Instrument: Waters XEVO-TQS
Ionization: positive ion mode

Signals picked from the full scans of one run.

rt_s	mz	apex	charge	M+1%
401	655.698	3.2e7	-	-
401	655.826	3.2e7	-	-
401	363.368	3.1e7	-	-
401	655.506	3.1e7	-	-
401	655.762	3.1e7	-	-
401	655.570	3.1e7	-	-
401	655.634	3.0e7	-	-
401	657.682	2.9e7	-	-
401	658.899	2.9e7	-	-
401	657.554	2.9e7	-	-
401	657.618	2.6e7	-	-
401	658.963	2.5e7	-	-
401	657.811	2.4e7	-	-
401	658.643	2.4e7	-	-
401	658.067	2.3e7	-	-
401	657.939	2.2e7	-	-
401	658.835	2.2e7	-	-
401	657.874	2.2e7	-	-
401	358.310	2.2e7	-	-
401	659.027	2.1e7	-	-
401	658.131	2.1e7	-	-
401	658.003	2.1e7	-	-
401	658.515	2.0e7	-	-
401	658.579	2.0e7	-	-
401	658.387	1.7e7	-	-
401	658.323	1.6e7	-	-
401	99.740	1.5e7	-	-
403	97.883	5.4e7	-	-
403	98.075	5.4e7	-	-
403	256.246	5.2e7	-	-
403	97.691	4.8e7	-	-
403	97.627	4.8e7	-	-
403	98.139	4.7e7	-	-
403	363.304	3.5e7	-	-
403	81.424	2.7e7	-	-
403	344.800	2.7e7	-	-
403	81.360	2.5e7	-	-
403	97.435	2.4e7	-	-
403	138.804	2.3e7	-	-
403	256.374	2.3e7	-	-
